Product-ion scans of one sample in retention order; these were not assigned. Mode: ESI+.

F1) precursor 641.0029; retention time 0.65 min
add_peak(165.943, 107) add_peak(207.015, 125) add_peak(239.992, 116) add_peak(241.877, 134) add_peak(248.929, 102) add_peak(333.073, 130) add_peak(407.053, 144) add_peak(413.843, 144) add_peak(435.304, 125) add_peak(487.463, 120) add_peak(514.493, 116) add_peak(536.945, 120) add_peak(538.999, 107) add_peak(565.980, 111) add_peak(602.024, 319) add_peak(622.043, 190) add_peak(623.018, 111) add_peak(641.003, 1000)

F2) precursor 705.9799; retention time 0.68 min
add_peak(188.978, 65) add_peak(250.975, 62) add_peak(260.895, 86) add_peak(351.027, 70) add_peak(360.948, 86) add_peak(445.980, 78) add_peak(446.844, 135) add_peak(476.280, 86) add_peak(500.006, 62) add_peak(531.051, 65) add_peak(542.012, 62) add_peak(572.974, 75) add_peak(602.021, 254) add_peak(621.950, 65) add_peak(644.013, 1000) add_peak(645.019, 187) add_peak(646.026, 106) add_peak(705.980, 303)

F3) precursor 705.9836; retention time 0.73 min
add_peak(83.021, 55) add_peak(83.059, 68) add_peak(326.982, 53) add_peak(339.225, 63) add_peak(351.983, 59) add_peak(375.951, 61) add_peak(391.228, 82) add_peak(410.931, 72) add_peak(484.568, 51) add_peak(499.156, 55) add_peak(515.833, 66) add_peak(541.995, 59) add_peak(603.039, 55) add_peak(622.015, 59) add_peak(644.008, 1000) add_peak(644.967, 70) add_peak(645.012, 120) add_peak(685.969, 49)

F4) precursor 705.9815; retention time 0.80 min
add_peak(228.979, 47) add_peak(316.877, 47) add_peak(449.977, 53) add_peak(495.701, 67) add_peak(517.734, 53) add_peak(548.019, 69) add_peak(573.821, 51) add_peak(586.149, 69) add_peak(602.034, 135) add_peak(607.121, 53) add_peak(622.040, 53) add_peak(643.892, 118) add_peak(644.015, 1000) add_peak(645.026, 184) add_peak(646.032, 80) add_peak(653.570, 49) add_peak(663.527, 59) add_peak(705.982, 284)

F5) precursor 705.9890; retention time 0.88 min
add_peak(123.998, 53) add_peak(346.843, 46) add_peak(414.952, 51) add_peak(473.990, 46) add_peak(558.974, 57) add_peak(602.038, 57) add_peak(611.969, 51) add_peak(617.982, 46) add_peak(618.028, 46) add_peak(622.035, 149) add_peak(637.976, 55) add_peak(644.008, 1000) add_peak(645.004, 190) add_peak(646.002, 58) add_peak(656.407, 45) add_peak(660.514, 43) add_peak(685.965, 58) add_peak(705.981, 429)

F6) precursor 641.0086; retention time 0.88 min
add_peak(182.054, 206) add_peak(215.003, 191) add_peak(221.934, 154) add_peak(282.941, 184) add_peak(296.996, 154) add_peak(337.103, 140) add_peak(338.990, 198) add_peak(355.435, 154) add_peak(362.883, 147) add_peak(443.112, 154) add_peak(447.003, 169) add_peak(495.898, 147) add_peak(538.007, 147) add_peak(554.961, 162) add_peak(582.010, 162) add_peak(602.033, 1000) add_peak(611.741, 169) add_peak(641.005, 265)

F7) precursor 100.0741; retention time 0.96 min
add_peak(98.969, 165) add_peak(99.006, 75) add_peak(100.076, 1000) add_peak(100.114, 50)

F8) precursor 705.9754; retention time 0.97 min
add_peak(236.962, 38) add_peak(391.679, 36) add_peak(391.772, 31) add_peak(398.113, 35) add_peak(426.952, 31) add_peak(498.764, 45) add_peak(523.944, 34) add_peak(539.496, 42) add_peak(579.836, 36) add_peak(602.023, 42) add_peak(603.018, 34) add_peak(616.943, 38) add_peak(644.013, 1000) add_peak(645.015, 174) add_peak(646.015, 94)

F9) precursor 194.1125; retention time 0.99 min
add_peak(88.943, 512) add_peak(89.053, 951) add_peak(125.010, 537) add_peak(135.044, 586) add_peak(135.093, 732) add_peak(142.963, 561) add_peak(149.118, 561) add_peak(151.944, 659) add_peak(152.954, 732) add_peak(159.013, 561) add_peak(163.962, 610) add_peak(165.016, 756) add_peak(167.025, 586) add_peak(168.979, 732) add_peak(175.029, 561) add_peak(180.976, 1000) add_peak(189.006, 464) add_peak(191.039, 756)

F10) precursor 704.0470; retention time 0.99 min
add_peak(131.000, 61) add_peak(213.011, 51) add_peak(281.006, 53) add_peak(363.885, 59) add_peak(369.957, 49) add_peak(415.976, 48) add_peak(482.917, 81) add_peak(536.069, 49) add_peak(543.002, 55) add_peak(553.930, 53) add_peak(582.008, 53) add_peak(602.029, 188) add_peak(622.043, 75) add_peak(644.015, 1000) add_peak(645.016, 151) add_peak(650.018, 61) add_peak(686.003, 75) add_peak(700.525, 51)

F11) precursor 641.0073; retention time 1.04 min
add_peak(131.082, 158) add_peak(183.973, 158) add_peak(203.967, 145) add_peak(333.000, 145) add_peak(340.845, 176) add_peak(373.091, 170) add_peak(377.060, 152) add_peak(406.936, 170) add_peak(419.115, 164) add_peak(467.122, 152) add_peak(498.505, 152) add_peak(518.008, 158) add_peak(577.133, 152) add_peak(582.040, 170) add_peak(602.015, 1000) add_peak(602.436, 176) add_peak(617.952, 152) add_peak(621.990, 188)

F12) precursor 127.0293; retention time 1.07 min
add_peak(74.977, 118) add_peak(84.960, 1000) add_peak(100.075, 69) add_peak(102.972, 332) add_peak(104.014, 76) add_peak(110.036, 66)

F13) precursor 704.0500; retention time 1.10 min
add_peak(84.964, 71) add_peak(86.101, 83) add_peak(219.958, 62) add_peak(324.916, 67) add_peak(349.981, 51) add_peak(431.870, 51) add_peak(441.654, 65) add_peak(477.981, 56) add_peak(479.448, 54) add_peak(497.021, 74) add_peak(501.144, 60) add_peak(549.499, 94) add_peak(602.027, 185) add_peak(622.032, 105) add_peak(640.989, 78) add_peak(643.909, 105) add_peak(644.012, 1000) add_peak(645.011, 239)

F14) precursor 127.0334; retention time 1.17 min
add_peak(84.958, 1000) add_peak(99.005, 134) add_peak(102.973, 204) add_peak(109.027, 153) add_peak(116.037, 204)

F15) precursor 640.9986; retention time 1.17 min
add_peak(161.999, 144) add_peak(238.993, 149) add_peak(246.921, 126) add_peak(265.918, 172) add_peak(305.952, 132) add_peak(309.011, 126) add_peak(355.898, 138) add_peak(383.202, 172) add_peak(412.976, 253) add_peak(441.863, 138) add_peak(494.910, 161) add_peak(538.374, 195) add_peak(580.990, 138) add_peak(582.014, 345) add_peak(601.982, 213) add_peak(602.025, 425) add_peak(604.018, 144) add_peak(641.001, 1000)

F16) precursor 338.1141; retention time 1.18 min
add_peak(167.030, 425) add_peak(175.028, 725) add_peak(201.006, 575) add_peak(208.958, 425) add_peak(215.940, 550) add_peak(242.057, 650) add_peak(243.028, 1000) add_peak(265.006, 600) add_peak(273.006, 475) add_peak(277.162, 700) add_peak(293.960, 575) add_peak(294.923, 575) add_peak(295.172, 475) add_peak(310.912, 600) add_peak(313.060, 625) add_peak(330.893, 500) add_peak(334.200, 650)

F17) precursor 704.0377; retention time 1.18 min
add_peak(80.950, 70) add_peak(84.959, 125) add_peak(166.957, 83) add_peak(176.086, 70) add_peak(234.986, 75) add_peak(310.977, 95) add_peak(341.057, 85) add_peak(341.860, 75) add_peak(366.962, 75) add_peak(384.782, 73) add_peak(409.042, 78) add_peak(601.311, 75) add_peak(602.023, 93) add_peak(624.291, 65) add_peak(641.003, 80) add_peak(643.931, 137) add_peak(644.012, 1000) add_peak(645.016, 115)

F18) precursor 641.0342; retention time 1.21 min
add_peak(183.943, 143) add_peak(201.083, 122) add_peak(226.942, 117) add_peak(307.931, 163) add_peak(309.916, 148) add_peak(388.804, 128) add_peak(458.848, 128) add_peak(459.978, 128) add_peak(460.787, 143) add_peak(518.002, 122) add_peak(534.778, 143) add_peak(540.018, 148) add_peak(570.997, 204) add_peak(572.462, 122) add_peak(573.330, 128) add_peak(591.982, 184) add_peak(602.026, 1000) add_peak(603.040, 158)

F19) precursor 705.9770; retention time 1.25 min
add_peak(82.944, 48) add_peak(285.173, 46) add_peak(355.950, 56) add_peak(393.973, 84) add_peak(428.886, 64) add_peak(438.994, 52) add_peak(444.902, 82) add_peak(471.429, 50) add_peak(495.167, 60) add_peak(500.419, 52) add_peak(531.128, 48) add_peak(602.016, 84) add_peak(622.035, 118) add_peak(641.005, 70) add_peak(644.010, 1000) add_peak(644.081, 48) add_peak(645.007, 165) add_peak(705.982, 143)

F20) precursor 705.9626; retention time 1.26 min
add_peak(212.916, 61) add_peak(242.938, 64) add_peak(269.990, 84) add_peak(314.951, 78) add_peak(354.957, 66) add_peak(400.172, 72) add_peak(440.523, 87) add_peak(458.723, 64) add_peak(460.987, 64) add_peak(518.007, 64) add_peak(602.029, 272) add_peak(604.704, 72) add_peak(614.971, 64) add_peak(622.030, 81) add_peak(632.442, 130) add_peak(644.013, 1000) add_peak(645.021, 338) add_peak(685.978, 84)

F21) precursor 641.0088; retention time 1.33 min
add_peak(149.064, 219) add_peak(227.869, 276) add_peak(230.934, 229) add_peak(307.955, 267) add_peak(307.981, 333) add_peak(320.956, 324) add_peak(331.938, 248) add_peak(332.989, 200) add_peak(349.020, 209) add_peak(418.073, 209) add_peak(435.973, 219) add_peak(472.909, 267) add_peak(475.997, 276) add_peak(484.786, 219) add_peak(560.344, 257) add_peak(602.016, 581) add_peak(606.897, 248) add_peak(641.001, 1000)

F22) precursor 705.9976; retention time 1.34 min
add_peak(229.913, 58) add_peak(247.950, 54) add_peak(303.708, 80) add_peak(307.158, 66) add_peak(342.842, 53) add_peak(455.987, 88) add_peak(518.994, 51) add_peak(525.572, 58) add_peak(586.043, 80) add_peak(602.025, 109) add_peak(603.022, 49) add_peak(631.502, 49) add_peak(643.935, 74) add_peak(644.008, 1000) add_peak(644.973, 54) add_peak(645.017, 177) add_peak(646.014, 105) add_peak(690.054, 49)

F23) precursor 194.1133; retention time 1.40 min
add_peak(107.959, 138) add_peak(123.037, 107) add_peak(125.098, 73) add_peak(125.939, 59) add_peak(133.086, 93) add_peak(135.045, 277) add_peak(155.006, 90) add_peak(157.003, 86) add_peak(164.957, 55) add_peak(166.029, 59) add_peak(169.972, 121) add_peak(170.969, 69) add_peak(172.977, 83) add_peak(173.027, 111) add_peak(194.117, 1000)

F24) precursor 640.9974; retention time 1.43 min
add_peak(172.002, 169) add_peak(213.049, 209) add_peak(290.928, 169) add_peak(303.181, 203) add_peak(333.944, 216) add_peak(397.978, 176) add_peak(398.224, 169) add_peak(439.489, 203) add_peak(452.331, 189) add_peak(461.910, 176) add_peak(542.006, 169) add_peak(557.952, 182) add_peak(562.019, 277) add_peak(582.956, 182) add_peak(594.929, 169) add_peak(601.983, 291) add_peak(603.021, 189) add_peak(640.999, 1000)

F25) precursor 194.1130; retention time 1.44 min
add_peak(111.051, 317) add_peak(134.054, 317) add_peak(135.044, 1000) add_peak(136.048, 317) add_peak(146.993, 349) add_peak(176.078, 286) add_peak(184.930, 286) add_peak(184.986, 254)

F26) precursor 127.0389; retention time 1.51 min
add_peak(81.031, 39) add_peak(84.042, 120) add_peak(84.960, 585) add_peak(85.967, 70) add_peak(102.971, 88) add_peak(108.918, 59) add_peak(109.021, 54) add_peak(120.981, 41) add_peak(127.039, 1000)

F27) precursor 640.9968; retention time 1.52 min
add_peak(189.939, 292) add_peak(254.905, 260) add_peak(304.894, 250) add_peak(305.135, 271) add_peak(413.978, 323) add_peak(422.986, 292) add_peak(484.136, 292) add_peak(529.792, 292) add_peak(539.834, 260) add_peak(540.002, 281) add_peak(554.881, 354) add_peak(582.017, 312) add_peak(584.256, 271) add_peak(599.266, 385) add_peak(602.025, 1000) add_peak(603.034, 271) add_peak(606.629, 333) add_peak(622.030, 490)

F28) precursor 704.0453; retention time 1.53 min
add_peak(277.108, 52) add_peak(302.992, 79) add_peak(309.041, 58) add_peak(311.942, 49) add_peak(399.016, 56) add_peak(422.449, 56) add_peak(453.964, 52) add_peak(514.464, 52) add_peak(571.869, 84) add_peak(601.273, 49) add_peak(603.026, 52) add_peak(611.723, 52) add_peak(622.024, 84) add_peak(623.028, 60) add_peak(625.346, 52) add_peak(644.010, 1000) add_peak(644.997, 152) add_peak(665.144, 64)

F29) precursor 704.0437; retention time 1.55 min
add_peak(140.069, 104) add_peak(210.898, 81) add_peak(259.955, 84) add_peak(262.941, 98) add_peak(367.042, 84) add_peak(376.954, 94) add_peak(391.980, 94) add_peak(398.983, 111) add_peak(399.275, 104) add_peak(461.520, 94) add_peak(483.550, 108) add_peak(540.977, 94) add_peak(582.038, 94) add_peak(602.004, 263) add_peak(602.999, 81) add_peak(617.872, 81) add_peak(644.012, 1000) add_peak(645.006, 357)

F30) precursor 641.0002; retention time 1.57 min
add_peak(139.073, 241) add_peak(149.064, 232) add_peak(202.953, 232) add_peak(233.902, 179) add_peak(329.952, 223) add_peak(448.789, 277) add_peak(450.719, 223) add_peak(454.047, 357) add_peak(487.292, 196) add_peak(507.890, 196) add_peak(536.165, 214) add_peak(540.960, 223) add_peak(562.011, 339) add_peak(581.991, 196) add_peak(582.209, 268) add_peak(602.016, 268) add_peak(603.059, 241) add_peak(641.004, 1000)

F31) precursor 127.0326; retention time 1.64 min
add_peak(84.959, 1000) add_peak(85.963, 156) add_peak(100.073, 204) add_peak(111.045, 156) add_peak(116.968, 177) add_peak(120.985, 429) add_peak(124.035, 190) add_peak(125.025, 190)

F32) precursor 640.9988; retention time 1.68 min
add_peak(220.992, 192) add_peak(231.260, 315) add_peak(242.925, 171) add_peak(286.929, 240) add_peak(322.929, 178) add_peak(336.393, 199) add_peak(418.858, 205) add_peak(429.095, 185) add_peak(430.956, 205) add_peak(455.989, 158) add_peak(471.918, 219) add_peak(482.849, 164) add_peak(503.969, 164) add_peak(536.944, 178) add_peak(602.013, 534) add_peak(621.080, 219) add_peak(638.000, 199) add_peak(641.001, 1000)

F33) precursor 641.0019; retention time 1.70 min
add_peak(182.969, 167) add_peak(242.092, 154) add_peak(287.943, 173) add_peak(319.101, 167) add_peak(321.211, 154) add_peak(359.254, 179) add_peak(475.989, 167) add_peak(540.007, 160) add_peak(548.991, 179) add_peak(552.742, 160) add_peak(553.216, 160) add_peak(562.998, 154) add_peak(575.053, 167) add_peak(577.979, 167) add_peak(582.017, 186) add_peak(601.941, 160) add_peak(602.027, 1000) add_peak(641.003, 974)

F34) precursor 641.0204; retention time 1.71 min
add_peak(212.916, 250) add_peak(232.935, 171) add_peak(242.967, 179) add_peak(250.004, 179) add_peak(338.943, 193) add_peak(351.919, 179) add_peak(391.899, 179) add_peak(415.979, 207) add_peak(435.905, 179) add_peak(456.463, 250) add_peak(527.739, 200) add_peak(562.699, 350) add_peak(562.778, 200) add_peak(600.045, 314) add_peak(602.030, 1000) add_peak(603.024, 236) add_peak(635.558, 179) add_peak(641.012, 586)

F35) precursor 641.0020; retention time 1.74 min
add_peak(233.008, 147) add_peak(248.960, 124) add_peak(290.922, 138) add_peak(337.094, 376) add_peak(354.936, 133) add_peak(371.971, 165) add_peak(405.041, 142) add_peak(455.977, 298) add_peak(499.131, 124) add_peak(501.993, 298) add_peak(543.034, 170) add_peak(562.012, 151) add_peak(582.003, 138) add_peak(602.016, 275) add_peak(605.607, 252) add_peak(617.987, 151) add_peak(635.956, 133) add_peak(641.001, 1000)

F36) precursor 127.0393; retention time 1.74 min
add_peak(84.048, 154) add_peak(84.960, 745) add_peak(102.964, 80) add_peak(105.020, 59) add_peak(109.030, 65) add_peak(120.981, 190) add_peak(127.039, 1000)

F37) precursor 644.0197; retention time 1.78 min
add_peak(189.977, 138) add_peak(202.173, 133) add_peak(217.012, 143) add_peak(246.924, 138) add_peak(246.981, 133) add_peak(298.000, 232) add_peak(299.942, 153) add_peak(325.262, 158) add_peak(330.878, 158) add_peak(336.958, 192) add_peak(425.197, 167) add_peak(522.873, 172) add_peak(541.809, 232) add_peak(574.419, 138) add_peak(602.013, 315) add_peak(641.008, 1000) add_peak(641.189, 182) add_peak(641.499, 192)

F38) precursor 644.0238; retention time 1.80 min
add_peak(246.985, 123) add_peak(397.112, 115) add_peak(414.084, 119) add_peak(441.366, 115) add_peak(444.457, 115) add_peak(505.846, 128) add_peak(519.152, 176) add_peak(520.466, 115) add_peak(577.415, 234) add_peak(590.837, 141) add_peak(602.014, 344) add_peak(603.021, 123) add_peak(618.018, 154) add_peak(622.041, 115) add_peak(640.659, 128) add_peak(641.007, 1000) add_peak(641.496, 194) add_peak(642.003, 150)

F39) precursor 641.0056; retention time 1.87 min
add_peak(215.916, 196) add_peak(244.923, 116) add_peak(282.102, 121) add_peak(307.047, 121) add_peak(327.993, 121) add_peak(374.860, 130) add_peak(425.867, 152) add_peak(442.377, 183) add_peak(445.217, 179) add_peak(480.919, 112) add_peak(500.098, 138) add_peak(521.900, 147) add_peak(555.937, 121) add_peak(592.918, 112) add_peak(602.017, 344) add_peak(622.021, 134) add_peak(633.075, 138) add_peak(641.006, 1000)

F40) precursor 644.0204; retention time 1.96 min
add_peak(208.920, 24) add_peak(338.952, 29) add_peak(338.978, 22) add_peak(360.134, 31) add_peak(371.999, 23) add_peak(436.530, 22) add_peak(456.105, 29) add_peak(457.439, 26) add_peak(501.972, 23) add_peak(505.960, 26) add_peak(549.214, 23) add_peak(602.034, 120) add_peak(602.930, 24) add_peak(603.006, 32) add_peak(623.029, 24) add_peak(641.004, 138) add_peak(641.494, 49) add_peak(644.013, 1000)

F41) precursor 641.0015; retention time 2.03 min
add_peak(227.965, 262) add_peak(239.957, 192) add_peak(315.949, 184) add_peak(322.349, 383) add_peak(331.935, 206) add_peak(366.084, 291) add_peak(366.898, 184) add_peak(373.979, 213) add_peak(445.949, 255) add_peak(478.203, 199) add_peak(490.898, 199) add_peak(499.962, 192) add_peak(514.058, 227) add_peak(538.017, 199) add_peak(583.023, 199) add_peak(602.021, 518) add_peak(604.045, 468) add_peak(641.005, 1000)

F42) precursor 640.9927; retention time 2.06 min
add_peak(204.877, 483) add_peak(248.913, 467) add_peak(313.389, 433) add_peak(333.948, 850) add_peak(383.006, 433) add_peak(441.821, 467) add_peak(458.104, 467) add_peak(466.097, 650) add_peak(475.934, 483) add_peak(483.947, 533) add_peak(518.734, 483) add_peak(540.000, 633) add_peak(586.990, 683) add_peak(601.953, 467) add_peak(602.019, 1000) add_peak(622.026, 450) add_peak(637.981, 500) add_peak(641.001, 783)

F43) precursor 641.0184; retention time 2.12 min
add_peak(187.947, 164) add_peak(267.164, 210) add_peak(274.853, 164) add_peak(285.959, 140) add_peak(330.683, 175) add_peak(360.150, 193) add_peak(363.396, 234) add_peak(412.316, 175) add_peak(435.971, 146) add_peak(531.954, 170) add_peak(536.896, 164) add_peak(548.638, 164) add_peak(550.940, 175) add_peak(555.074, 146) add_peak(585.651, 152) add_peak(602.022, 1000) add_peak(608.871, 152) add_peak(622.020, 193)

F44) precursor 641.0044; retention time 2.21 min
add_peak(214.992, 153) add_peak(265.980, 166) add_peak(287.945, 160) add_peak(310.994, 153) add_peak(326.089, 251) add_peak(329.005, 221) add_peak(337.110, 203) add_peak(348.961, 178) add_peak(415.170, 160) add_peak(494.038, 178) add_peak(499.932, 160) add_peak(537.988, 166) add_peak(538.905, 166) add_peak(549.955, 184) add_peak(601.974, 221) add_peak(602.021, 552) add_peak(622.017, 196) add_peak(641.008, 1000)

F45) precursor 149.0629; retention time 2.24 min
add_peak(77.039, 906) add_peak(105.033, 625) add_peak(113.098, 500) add_peak(130.011, 563) add_peak(130.086, 750) add_peak(132.002, 594) add_peak(135.039, 813) add_peak(136.119, 1000) add_peak(139.983, 594)

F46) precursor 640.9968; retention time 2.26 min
add_peak(205.849, 275) add_peak(290.930, 290) add_peak(311.901, 214) add_peak(317.237, 237) add_peak(368.926, 229) add_peak(372.814, 214) add_peak(494.748, 176) add_peak(498.069, 198) add_peak(532.473, 198) add_peak(565.131, 183) add_peak(581.123, 176) add_peak(582.013, 389) add_peak(584.025, 214) add_peak(585.754, 214) add_peak(602.013, 763) add_peak(622.032, 305) add_peak(630.828, 229) add_peak(640.996, 1000)

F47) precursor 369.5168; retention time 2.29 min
add_peak(175.033, 756) add_peak(197.016, 829) add_peak(202.810, 829) add_peak(225.160, 1000) add_peak(243.942, 634) add_peak(246.922, 902) add_peak(248.992, 780) add_peak(259.238, 634) add_peak(275.148, 610) add_peak(286.930, 1000) add_peak(292.859, 854) add_peak(311.947, 732) add_peak(313.944, 829) add_peak(321.170, 878) add_peak(331.969, 683) add_peak(348.687, 756) add_peak(352.408, 732) add_peak(359.995, 708)

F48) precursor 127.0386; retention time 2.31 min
add_peak(84.959, 679) add_peak(93.020, 132) add_peak(98.063, 70) add_peak(102.971, 129) add_peak(108.961, 93) add_peak(109.030, 53) add_peak(120.989, 146) add_peak(127.040, 1000)

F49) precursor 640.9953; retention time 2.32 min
add_peak(125.033, 98) add_peak(191.041, 91) add_peak(248.833, 113) add_peak(403.878, 109) add_peak(444.191, 109) add_peak(475.833, 91) add_peak(491.100, 102) add_peak(520.894, 98) add_peak(525.892, 95) add_peak(543.927, 102) add_peak(560.039, 91) add_peak(567.884, 102) add_peak(582.010, 98) add_peak(599.499, 218) add_peak(601.981, 135) add_peak(602.023, 298) add_peak(618.706, 127) add_peak(641.001, 1000)

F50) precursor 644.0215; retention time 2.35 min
add_peak(254.920, 175) add_peak(292.953, 182) add_peak(394.965, 201) add_peak(420.879, 195) add_peak(422.895, 188) add_peak(455.985, 214) add_peak(493.600, 234) add_peak(533.462, 214) add_peak(540.931, 182) add_peak(543.472, 182) add_peak(552.553, 214) add_peak(602.017, 740) add_peak(606.605, 201) add_peak(617.954, 182) add_peak(622.029, 208) add_peak(641.006, 1000) add_peak(641.504, 695) add_peak(642.024, 325)

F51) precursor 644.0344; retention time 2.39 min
add_peak(178.039, 363) add_peak(250.966, 265) add_peak(252.949, 255) add_peak(259.053, 265) add_peak(271.261, 265) add_peak(323.395, 275) add_peak(362.091, 235) add_peak(386.068, 255) add_peak(464.817, 265) add_peak(512.193, 275) add_peak(519.999, 314) add_peak(570.769, 284) add_peak(577.939, 255) add_peak(582.012, 441) add_peak(602.010, 549) add_peak(605.056, 353) add_peak(641.003, 1000) add_peak(641.497, 618)

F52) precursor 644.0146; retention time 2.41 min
add_peak(210.923, 22) add_peak(268.984, 24) add_peak(288.933, 24) add_peak(333.074, 30) add_peak(374.882, 22) add_peak(385.840, 27) add_peak(415.981, 32) add_peak(418.120, 21) add_peak(508.237, 31) add_peak(520.006, 30) add_peak(522.000, 22) add_peak(540.005, 28) add_peak(561.999, 22) add_peak(602.033, 113) add_peak(603.032, 32) add_peak(641.009, 166) add_peak(641.496, 55) add_peak(644.010, 1000)

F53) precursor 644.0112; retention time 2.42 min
add_peak(267.979, 15) add_peak(312.898, 15) add_peak(333.959, 22) add_peak(377.801, 16) add_peak(387.206, 16) add_peak(398.071, 18) add_peak(460.904, 16) add_peak(542.861, 17) add_peak(596.499, 18) add_peak(602.030, 84) add_peak(603.029, 22) add_peak(611.486, 15) add_peak(632.376, 19) add_peak(641.004, 113) add_peak(641.283, 21) add_peak(641.392, 16) add_peak(641.502, 61) add_peak(644.011, 1000)

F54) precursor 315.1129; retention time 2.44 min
add_peak(105.036, 106) add_peak(136.075, 47) add_peak(149.060, 1000) add_peak(150.061, 56) add_peak(159.008, 70) add_peak(167.983, 88) add_peak(203.176, 56) add_peak(210.902, 53) add_peak(230.021, 50) add_peak(249.076, 76) add_peak(251.024, 53) add_peak(259.119, 50) add_peak(264.091, 53) add_peak(275.979, 85) add_peak(300.932, 79) add_peak(309.976, 53)

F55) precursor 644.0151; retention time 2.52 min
add_peak(288.043, 33) add_peak(302.039, 31) add_peak(309.010, 35) add_peak(321.030, 35) add_peak(449.028, 38) add_peak(537.112, 32) add_peak(542.005, 44) add_peak(548.917, 33) add_peak(578.985, 34) add_peak(582.005, 34) add_peak(587.259, 37) add_peak(602.023, 60) add_peak(603.038, 65) add_peak(622.032, 51) add_peak(641.006, 103) add_peak(641.507, 92) add_peak(641.994, 32) add_peak(644.011, 1000)

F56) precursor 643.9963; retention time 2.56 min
add_peak(261.101, 107) add_peak(289.111, 103) add_peak(323.984, 111) add_peak(334.103, 144) add_peak(428.956, 107) add_peak(449.917, 118) add_peak(462.025, 103) add_peak(497.404, 122) add_peak(519.851, 107) add_peak(531.488, 122) add_peak(560.626, 122) add_peak(570.594, 111) add_peak(602.021, 498) add_peak(603.159, 122) add_peak(622.026, 266) add_peak(641.003, 1000) add_peak(641.503, 661) add_peak(642.006, 140)

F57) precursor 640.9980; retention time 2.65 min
add_peak(269.018, 368) add_peak(279.831, 425) add_peak(293.089, 644) add_peak(319.192, 356) add_peak(336.880, 391) add_peak(411.978, 391) add_peak(421.844, 379) add_peak(469.370, 437) add_peak(509.950, 368) add_peak(517.126, 379) add_peak(517.403, 448) add_peak(517.995, 402) add_peak(557.107, 586) add_peak(601.957, 345) add_peak(602.030, 494) add_peak(613.254, 402) add_peak(620.769, 402) add_peak(640.994, 1000)

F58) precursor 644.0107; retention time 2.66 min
add_peak(114.060, 38) add_peak(274.944, 35) add_peak(286.851, 32) add_peak(309.901, 35) add_peak(371.954, 29) add_peak(380.849, 31) add_peak(384.886, 36) add_peak(402.847, 30) add_peak(467.899, 34) add_peak(477.016, 37) add_peak(544.063, 30) add_peak(575.041, 31) add_peak(602.020, 157) add_peak(603.010, 39) add_peak(622.024, 33) add_peak(641.003, 100) add_peak(641.508, 45) add_peak(644.008, 1000)

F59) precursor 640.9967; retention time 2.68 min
add_peak(185.950, 244) add_peak(230.963, 261) add_peak(263.959, 261) add_peak(266.932, 270) add_peak(276.040, 313) add_peak(339.216, 270) add_peak(356.974, 217) add_peak(419.680, 270) add_peak(420.804, 261) add_peak(445.422, 304) add_peak(445.842, 217) add_peak(455.986, 322) add_peak(476.842, 287) add_peak(479.895, 209) add_peak(526.859, 235) add_peak(573.139, 278) add_peak(602.022, 713) add_peak(641.001, 1000)

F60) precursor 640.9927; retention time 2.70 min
add_peak(157.139, 333) add_peak(175.081, 313) add_peak(187.145, 303) add_peak(227.986, 364) add_peak(248.913, 303) add_peak(311.951, 283) add_peak(339.670, 303) add_peak(349.851, 303) add_peak(357.231, 303) add_peak(384.973, 475) add_peak(423.658, 333) add_peak(435.993, 313) add_peak(501.987, 485) add_peak(535.984, 364) add_peak(542.002, 364) add_peak(549.625, 313) add_peak(585.014, 293) add_peak(602.011, 1000)

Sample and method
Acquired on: impact
Sample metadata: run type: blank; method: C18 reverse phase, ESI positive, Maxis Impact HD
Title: Malawi Legume Study
Accession: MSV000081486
